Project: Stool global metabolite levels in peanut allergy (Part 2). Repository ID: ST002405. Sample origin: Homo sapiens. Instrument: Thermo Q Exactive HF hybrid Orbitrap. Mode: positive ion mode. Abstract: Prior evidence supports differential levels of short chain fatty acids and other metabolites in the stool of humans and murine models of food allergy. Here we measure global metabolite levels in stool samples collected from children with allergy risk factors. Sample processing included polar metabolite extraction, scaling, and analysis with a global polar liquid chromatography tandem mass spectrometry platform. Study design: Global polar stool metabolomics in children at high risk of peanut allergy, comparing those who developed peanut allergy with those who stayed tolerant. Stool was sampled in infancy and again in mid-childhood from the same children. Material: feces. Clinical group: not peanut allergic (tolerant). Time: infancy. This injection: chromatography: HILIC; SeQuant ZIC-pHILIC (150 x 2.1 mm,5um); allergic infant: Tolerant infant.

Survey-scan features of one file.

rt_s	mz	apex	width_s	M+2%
498	148.061	1.3e5	7	-
498	222.133	1.2e5	27	-
498	189.124	1.2e5	17	-
498	156.107	1.2e5	13	-
498	161.129	1.1e5	13	-
500	281.141	6.8e5	21	-
500	235.181	6.3e5	34	-
500	229.119	4.5e5	10	-
500	169.059	4.2e5	13	-
500	172.072	4.1e5	17	-
500	272.125	3.8e5	40	-
500	255.144	3.5e5	17	-
500	230.177	3.4e5	20	-
500	303.153	3.2e5	16	-
500	174.077	3.0e5	11	-
500	178.072	2.3e5	15	-
500	194.103	1.4e5	14	-
500	368.148	1.2e5	16	-
501	196.072	3.1e5	11	-
501	255.146	3.1e5	15	-
501	188.071	2.8e5	14	-
501	123.056	2.3e5	6	-
501	144.102	2.3e5	11	-
501	269.114	1.5e5	34	-
501	273.143	1.4e5	19	-
502	230.050	3.3e5	20	-
502	113.000	2.0e5	9	-
504	231.110	1.6e5	18	-
504	262.084	1.4e5	14	-
504	270.110	1.2e5	21	-
505	144.983	2.9e5	14	-
505	243.099	2.6e5	17	-
505	160.061	2.3e5	23	-
505	139.018	2.3e5	18	-
505	219.134	1.9e5	18	-
505	219.098	1.9e5	20	-
505	201.088	1.8e5	11	-
505	184.072	1.8e5	7	-
505	171.150	1.6e5	31	-
505	195.113	1.5e5	16	-
506	171.113	4.7e5	51	-
506	252.110	3.0e5	16	-
506	217.118	2.9e5	16	-
506	100.051	2.9e5	15	-
506	359.238	2.8e5	30	-
506	229.119	2.8e5	10	-
506	180.124	2.8e5	16	-
506	359.242	2.3e5	44	-
506	227.115	2.0e5	15	-
506	188.071	2.0e5	9	-
506	262.087	1.8e5	14	-
506	198.197	1.7e5	8	-
506	178.072	1.7e5	10	-
506	194.103	1.7e5	16	-
506	306.189	1.7e5	16	-
506	234.133	1.5e5	19	-
506	273.110	1.4e5	11	-
506	565.168	1.2e5	37	-
508	224.092	3.2e5	18	-
508	100.051	3.0e5	13	-
508	252.108	2.9e5	26	-
508	213.099	2.8e5	42	-
508	231.112	2.3e5	22	-
508	209.093	2.2e5	15	-
509	157.061	3.5e5	14	-
509	306.193	2.6e5	10	-
509	223.100	2.2e5	13	-
509	260.151	1.8e5	16	-
509	123.041	1.7e5	42	-
509	260.148	1.5e5	18	-
509	168.087	1.4e5	6	-
509	270.108	1.4e5	46	-
509	282.142	1.2e5	9	-
509	162.096	1.2e5	6	-
509	170.064	1.2e5	16	-
511	253.092	5.3e5	15	-
511	213.124	5.0e5	23	-
511	198.197	2.7e5	16	-
511	332.151	2.3e5	19	-
511	163.133	2.3e5	25	-
511	205.083	2.2e5	15	-
511	219.044	1.9e5	12	-
511	183.064	1.7e5	12	-
511	219.099	1.6e5	7	-
511	173.043	1.6e5	13	-
511	198.087	1.6e5	7	-
511	97.065	1.4e5	15	-
511	273.107	1.2e5	22	-
511	164.038	1.2e5	11	-
512	186.077	6.4e5	18	-
512	253.094	5.4e5	11	-
512	244.092	3.5e5	16	-
512	217.082	3.2e5	14	-
512	332.147	3.2e5	23	-
512	256.119	2.7e5	22	-
512	207.080	2.3e5	14	-
512	133.098	1.3e5	23	-
512	343.148	1.2e5	19	-
512	226.082	1.2e5	22	-
512	269.112	1.2e5	32	-
